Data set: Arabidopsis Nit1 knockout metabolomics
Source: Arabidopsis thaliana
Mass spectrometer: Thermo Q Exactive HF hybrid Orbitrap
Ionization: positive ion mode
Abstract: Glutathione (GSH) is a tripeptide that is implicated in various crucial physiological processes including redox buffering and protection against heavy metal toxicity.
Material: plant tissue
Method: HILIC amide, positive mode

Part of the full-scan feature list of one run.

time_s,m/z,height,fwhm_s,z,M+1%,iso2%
458,215.139,2.2e6,7,1,14,-
458,240.050,2.0e6,7,-,-,-
458,81.022,1.9e6,5,-,-,-
458,129.037,1.8e6,16,-,-,-
458,308.122,1.7e6,3,-,-,-
458,240.084,1.4e6,4,1,10,-
458,114.037,1.3e6,6,-,-,-
458,696.178,1.3e6,7,1,39,-
458,130.032,1.3e6,6,-,-,-
458,87.026,1.1e6,10,-,-,-
458,424.040,1.0e6,5,-,-,-
458,156.171,6.9e5,4,-,-,-
458,205.068,6.9e5,6,-,-,-
458,80.277,5.6e5,3,-,-,-
458,139.098,5.4e5,8,-,-,-
458,130.086,4.1e6,3,1,4,-
458,347.132,3.0e6,4,1,15,-
458,182.031,2.3e6,6,-,-,-
458,342.176,1.5e6,6,-,-,-
458,257.063,1.3e6,3,-,-,-
458,364.086,1.3e6,3,-,-,-
458,81.023,1.2e6,6,-,-,-
458,441.068,9.7e5,5,-,-,-
458,117.068,7.8e5,4,-,-,-
459,162.041,1.8e6,6,-,-,-
459,84.045,8.7e5,18,-,-,-
459,483.114,5.9e5,8,-,-,-
459,211.069,5.8e5,3,-,-,-
459,286.140,5.5e5,6,-,-,-
459,160.097,3.8e6,4,1,10,-
459,218.102,1.8e6,3,-,-,-
459,212.053,1.6e6,3,-,-,-
459,87.044,1.6e6,4,-,-,-
459,86.060,1.6e6,4,-,-,-
459,198.097,1.5e6,4,-,-,-
459,316.161,1.4e6,4,-,-,-
459,190.071,7.7e5,3,-,-,-
459,130.050,7.2e5,5,-,-,-
459,210.038,6.7e5,3,-,-,-
459,180.087,5.7e5,3,-,-,-
459,101.060,5.4e5,2,-,-,-
459,268.079,5.3e5,2,-,-,-
459,319.129,5.1e5,3,-,-,-
460,337.090,2.2e6,2,-,-,-
460,342.104,1.5e6,2,-,-,-
460,229.032,1.5e6,2,-,-,-
460,466.046,1.0e6,2,-,-,-
460,298.115,7.7e5,3,-,-,-
460,66.116,7.6e5,3,-,-,-
460,246.097,7.5e5,3,-,-,-
460,227.139,2.2e6,5,1,15,-
460,113.107,1.4e6,13,-,-,-
460,154.156,1.1e6,3,-,-,-
460,175.141,7.6e5,3,-,-,-
460,115.123,6.4e5,12,-,-,-
460,68.130,5.8e5,3,-,-,-
461,163.133,2.2e6,30,-,-,-
461,259.148,6.0e5,6,-,-,-
461,187.037,5.2e5,3,-,-,-
461,300.166,3.5e6,3,1,12,-
461,131.129,3.4e6,3,1,4,-
461,278.093,3.3e6,4,1,19,-
461,256.082,3.0e6,3,1,11,-
461,191.121,2.0e6,10,-,-,-
461,118.065,2.0e6,5,-,-,-
461,260.115,1.7e6,2,-,-,-
461,263.074,1.6e6,5,-,-,-
461,228.108,1.6e6,4,-,-,-
461,163.090,1.3e6,14,-,-,-
461,101.042,1.1e6,15,-,-,-
461,272.134,8.5e5,4,-,-,-
461,255.108,7.1e5,3,-,-,-
461,124.040,6.6e5,4,-,-,-
461,302.135,5.5e5,5,-,-,-
461,531.190,5.2e5,2,-,-,-
462,247.100,2.1e6,2,-,-,-
462,102.128,1.2e6,12,-,-,-
462,156.113,9.6e5,48,-,-,-
462,427.164,6.4e5,2,-,-,-
462,87.092,6.0e5,38,-,-,-
462,175.108,2.4e6,3,1,7,4
462,187.079,5.9e5,5,-,-,-
463,279.048,6.1e5,3,-,-,-
463,135.048,2.0e6,2,1,6,-
463,325.140,1.7e6,2,1,16,-
463,474.033,1.3e6,2,-,-,-
463,458.059,9.3e5,2,-,-,-
463,647.158,8.7e5,3,1,30,13
463,356.120,7.5e5,2,1,25,-
464,131.129,2.1e6,6,-,-,-
464,384.116,5.4e5,4,-,-,-
464,341.085,5.3e5,2,-,-,-
465,98.060,2.5e6,5,1,6,-
465,307.100,5.1e5,2,-,-,-
465,203.053,3.2e6,2,1,6,-
465,175.119,1.7e6,6,1,6,-
465,219.027,1.7e6,2,1,7,7
465,333.116,9.3e5,5,1,12,-
465,205.118,9.0e5,2,-,-,-
465,349.090,5.4e5,5,-,-,-
465,213.124,5.4e5,6,1,18,-
466,148.025,1.7e6,3,1,5,8
466,461.001,1.6e6,2,1,15,16
466,445.027,1.1e6,2,1,14,16
466,77.518,8.0e5,3,-,-,-
466,292.202,6.4e5,2,-,-,-
466,92.037,6.1e5,6,-,-,-
466,178.993,5.9e5,19,-,-,-
467,400.147,6.6e5,2,-,-,-
468,122.081,3.6e6,2,1,4,-
468,231.171,1.2e6,2,1,12,-
468,334.188,6.4e5,3,-,-,-
468,132.066,5.5e5,3,-,-,-
468,229.032,1.2e6,3,1,9,-
468,245.006,8.3e5,3,-,-,-
468,233.186,6.1e5,15,1,13,-
468,130.159,5.7e5,47,-,-,-
468,321.116,2.2e6,2,1,13,-
468,337.090,1.3e6,2,1,12,-
468,220.118,1.2e6,2,-,-,-
468,187.108,1.2e6,2,-,-,-
470,118.065,1.8e6,7,-,-,-
470,67.523,1.3e6,3,-,-,-
470,382.173,1.2e6,2,1,19,-
470,323.164,1.1e6,3,1,10,-
470,67.524,7.4e5,3,-,-,-
470,292.080,7.3e5,3,-,-,-
470,308.054,7.2e5,3,1,19,-
470,437.149,1.5e6,2,1,22,-
470,261.108,1.2e6,3,1,16,-
470,235.111,7.7e5,2,-,-,-
470,243.182,5.7e5,3,-,-,-
472,292.133,4.7e6,2,1,12,4
472,222.116,2.7e6,3,1,10,5
472,118.065,1.7e6,3,-,-,-
472,314.183,1.2e6,3,1,13,-
473,355.114,1.1e6,2,-,-,-
473,484.143,1.1e6,2,1,19,-
473,377.096,8.0e5,3,1,15,-
473,300.108,7.3e5,2,1,15,-
473,138.055,5.2e5,3,-,-,-
473,464.287,3.0e6,3,1,23,4
473,163.133,2.0e6,11,-,-,-
473,244.166,1.1e6,2,1,8,-
473,500.117,5.8e5,3,1,26,-
474,220.118,1.6e6,2,1,10,-
474,292.202,1.4e6,6,1,21,-
474,169.097,1.3e6,6,1,8,-
474,92.037,5.9e5,2,-,-,-
475,132.048,1.5e6,11,-,-,-
475,180.069,8.4e5,4,1,9,-
475,204.087,7.3e5,3,1,5,-
475,248.113,4.0e6,2,1,12,-
475,230.103,1.5e6,2,1,11,-
476,161.092,3.3e6,4,1,6,-
476,234.109,8.8e5,2,-,-,-
476,173.052,5.6e5,2,-,-,-
477,269.184,3.7e6,2,1,6,-
477,163.133,2.1e6,5,-,-,-
477,88.076,3.9e6,3,-,-,-
477,189.124,3.7e6,3,1,6,-
477,136.093,2.2e6,3,-,-,-
477,323.124,1.5e6,3,1,18,-
477,212.103,5.2e5,2,-,-,-
478,252.144,3.8e6,2,1,10,-
478,118.065,1.8e6,6,-,-,-
478,258.145,7.5e5,2,-,-,-
478,235.111,7.2e5,3,-,-,-
478,648.142,2.5e6,5,1,28,11
478,116.071,2.2e6,17,-,-,-
478,144.066,1.9e6,3,-,-,-
478,86.060,1.6e6,2,-,-,-
478,365.182,1.2e6,3,1,11,-
478,206.085,1.1e6,2,-,-,-
478,303.138,9.6e5,3,1,15,-
478,233.113,8.6e5,6,-,-,-
478,286.176,8.3e5,2,-,-,-
478,91.052,8.0e5,3,-,-,-
478,278.124,6.3e5,2,-,-,-
479,184.074,6.0e5,5,-,-,-
479,332.145,2.6e6,3,-,-,-
479,300.129,1.1e6,3,-,-,-
480,249.037,2.3e6,5,1,8,10
480,304.177,2.3e6,3,1,13,-
480,265.068,1.0e6,3,1,13,-
480,198.088,9.9e5,2,-,-,-
480,170.118,9.7e5,24,-,-,-
480,188.128,8.9e5,7,-,-,-
480,77.039,6.2e5,13,-,-,-
481,74.097,3.3e6,2,-,-,-
481,256.082,5.7e5,3,-,-,-
481,214.080,8.3e5,22,-,-,-
481,129.102,1.7e6,20,1,6,-
481,214.078,9.7e5,36,-,-,-
482,275.124,1.7e6,3,1,12,-
482,374.166,1.7e6,3,1,15,-
483,88.076,4.2e6,10,-,-,-
483,302.145,3.2e6,2,1,11,4
483,429.029,2.5e6,3,1,16,14
483,148.097,1.8e6,2,1,6,-
